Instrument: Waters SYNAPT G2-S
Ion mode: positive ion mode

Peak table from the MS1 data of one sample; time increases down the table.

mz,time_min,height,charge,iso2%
401.181,2.51,1.4e3,-,-
294.056,2.51,1.4e3,-,-
337.163,2.51,8.6e2,-,-
134.096,2.51,4.7e2,-,-
150.092,2.52,4.1e3,-,-
181.086,2.52,3.2e3,-,-
223.096,2.52,2.6e3,-,-
328.176,2.52,1.5e3,1,-
224.092,2.52,1.4e3,-,-
246.074,2.52,1.1e3,-,-
227.163,2.52,5.9e2,-,-
268.155,2.52,4.9e2,-,-
212.128,2.54,8.8e3,-,-
196.095,2.54,7.4e3,-,-
236.147,2.54,5.6e3,1,-
212.059,2.54,2.6e3,-,-
172.092,2.54,2.5e3,-,-
156.066,2.54,2.4e3,-,-
369.187,2.54,2.0e3,-,-
268.095,2.54,1.5e3,-,-
313.160,2.54,1.4e3,-,-
287.092,2.54,1.4e3,-,-
257.108,2.54,1.3e3,-,-
218.077,2.54,1.1e3,-,-
225.070,2.54,6.4e2,-,-
471.090,2.56,7.0e3,-,-
646.171,2.56,6.0e3,-,-
389.117,2.56,3.6e3,-,-
157.123,2.56,3.5e3,-,-
315.145,2.56,2.7e3,-,-
107.049,2.56,2.6e3,-,-
259.097,2.56,2.4e3,-,-
197.115,2.56,2.3e3,-,-
148.039,2.56,2.3e3,-,-
179.034,2.56,1.7e3,-,-
139.112,2.56,1.7e3,-,-
166.123,2.56,1.5e3,-,-
357.173,2.56,1.5e3,-,-
123.044,2.56,1.4e3,-,-
309.182,2.56,1.4e3,-,-
149.060,2.56,1.4e3,-,-
205.122,2.56,1.3e3,-,-
155.107,2.56,1.2e3,-,-
280.154,2.56,1.1e3,-,-
227.070,2.56,1.1e3,-,-
427.156,2.56,7.4e2,-,-
316.121,2.56,4.5e2,-,-
188.108,2.56,4.0e2,-,-
264.121,2.57,5.7e3,-,-
385.147,2.57,4.9e3,-,-
242.139,2.57,4.1e3,-,-
151.039,2.57,1.7e3,-,-
343.187,2.57,1.6e3,-,-
192.102,2.57,1.5e3,-,-
196.133,2.57,1.1e3,-,-
201.113,2.57,1.1e3,-,-
407.086,2.57,1.1e3,-,-
183.102,2.57,1.0e3,-,-
240.159,2.57,9.8e2,-,-
137.060,2.57,5.4e2,-,-
237.112,2.57,4.7e2,-,-
193.086,2.57,4.2e2,-,-
214.144,2.59,1.5e3,-,-
231.102,2.59,9.8e2,-,-
236.127,2.59,9.7e2,-,-
520.182,2.59,7.5e2,-,-
177.054,2.59,7.4e2,-,-
411.198,2.59,3.9e2,-,-
194.953,2.59,3.7e2,-,-
226.144,2.61,6.2e3,-,-
225.110,2.61,2.2e3,-,-
246.113,2.61,2.1e3,-,-
191.070,2.61,2.1e3,-,-
180.138,2.61,1.5e3,-,-
185.117,2.61,6.1e2,-,-
186.091,2.63,2.9e3,-,-
287.147,2.63,1.6e3,-,-
295.152,2.63,1.2e3,-,-
265.156,2.63,1.1e3,-,-
339.178,2.63,7.5e2,-,-
202.123,2.64,7.7e3,-,-
233.092,2.64,6.4e3,-,-
188.071,2.64,5.8e3,-,-
160.076,2.64,4.5e3,-,-
410.181,2.64,3.6e3,-,-
130.065,2.64,2.4e3,-,-
146.061,2.64,2.3e3,-,-
174.092,2.64,1.4e3,-,-
144.081,2.64,1.3e3,-,-
130.050,2.64,1.3e3,-,-
331.173,2.64,1.0e3,-,-
207.103,2.64,7.3e2,-,-
413.177,2.64,6.5e2,-,-
232.098,2.64,6.4e2,-,-
423.164,2.64,6.3e2,-,-
206.081,2.66,8.7e3,-,-
371.131,2.66,7.4e3,-,-
118.066,2.66,2.0e3,-,-
302.142,2.66,1.8e3,-,-
132.081,2.66,1.1e3,-,-
282.111,2.66,9.3e2,-,-
275.091,2.66,8.7e2,-,-
207.065,2.66,8.6e2,-,-
247.133,2.66,7.6e2,-,-
106.992,2.66,4.9e2,-,-
264.121,2.68,6.9e3,1,-
242.139,2.68,5.6e3,1,-
244.155,2.68,3.9e3,-,-
123.117,2.68,3.1e3,-,-
385.147,2.68,3.0e3,-,-
221.129,2.68,2.8e3,-,-
151.112,2.68,2.5e3,-,-
169.123,2.68,2.4e3,-,-
133.102,2.68,2.2e3,-,-
451.124,2.68,1.5e3,-,-
250.162,2.68,1.3e3,-,-
371.167,2.68,1.2e3,-,-
235.133,2.68,1.1e3,-,-
145.030,2.68,9.7e2,-,-
248.146,2.68,9.3e2,-,-
193.134,2.68,8.6e2,-,-
649.137,2.68,6.9e2,-,-
130.087,2.68,5.4e2,-,-
176.107,2.68,4.8e2,-,-
117.070,2.68,4.5e2,-,-
226.144,2.69,7.8e3,-,-
175.148,2.69,2.7e3,-,-
204.102,2.69,9.0e2,-,-
210.112,2.69,5.4e2,-,-
233.118,2.69,4.3e2,-,-
193.159,2.69,4.2e2,-,-
164.107,2.69,4.0e2,-,-
287.146,2.72,4.0e3,-,-
343.039,2.72,3.6e3,-,-
173.133,2.72,2.9e3,-,-
491.805,2.72,2.5e3,-,-
371.034,2.72,1.8e3,-,-
153.091,2.72,1.7e3,-,-
644.182,2.72,1.3e3,-,-
191.143,2.72,1.2e3,-,-
413.995,2.72,1.1e3,-,-
339.018,2.72,9.5e2,-,-
261.073,2.72,7.6e2,-,-
354.990,2.72,6.4e2,-,-
357.065,2.72,6.3e2,-,-
237.054,2.72,5.8e2,-,-
315.044,2.72,5.5e2,-,-
104.009,2.72,5.4e2,-,-
349.123,2.72,4.2e2,-,-
151.075,2.72,3.7e2,-,-
144.102,2.72,3.7e2,-,-
277.047,2.74,5.1e3,1,16
532.644,2.74,2.3e3,3,-
199.076,2.74,9.7e2,-,-
229.142,2.74,7.2e2,-,-
291.120,2.74,5.5e2,-,-
221.154,2.74,5.0e2,-,-
162.092,2.76,8.3e3,-,-
269.136,2.76,5.0e3,-,-
240.142,2.76,4.1e3,-,-
798.463,2.76,1.4e3,-,-
473.081,2.76,8.1e2,-,-
174.058,2.77,4.6e3,-,-
235.018,2.77,4.0e3,-,-
180.102,2.77,6.8e2,-,-
246.044,2.79,4.9e3,-,-
214.105,2.79,4.0e3,1,-
234.071,2.79,3.3e3,-,-
186.091,2.79,2.7e3,-,-
385.147,2.79,2.7e3,-,-
206.075,2.79,2.3e3,-,-
118.066,2.79,1.8e3,-,-
190.086,2.79,1.7e3,-,-
206.155,2.79,1.6e3,-,-
234.149,2.79,1.5e3,-,-
236.091,2.79,1.1e3,-,-
193.086,2.79,9.4e2,-,-
176.071,2.79,9.0e2,-,-
357.004,2.79,8.9e2,-,-
194.082,2.79,7.3e2,-,-
369.151,2.79,6.2e2,-,-
277.142,2.79,5.8e2,-,-
298.146,2.79,4.3e2,-,-
501.173,2.81,5.7e3,-,-
107.050,2.81,3.1e3,-,-
159.081,2.81,2.9e3,-,-
285.149,2.81,2.8e3,-,-
287.091,2.81,2.4e3,1,-
147.081,2.81,1.9e3,-,-
173.096,2.81,1.1e3,-,-
207.139,2.81,1.1e3,-,-
333.147,2.81,6.6e2,-,-
273.166,2.81,6.0e2,-,-
311.184,2.81,4.1e2,-,-
346.222,2.83,9.3e3,-,-
409.183,2.83,7.2e3,1,-
133.102,2.83,6.9e3,-,-
119.086,2.83,5.7e3,-,-
425.156,2.83,2.9e3,-,-
337.037,2.83,2.4e3,1,-
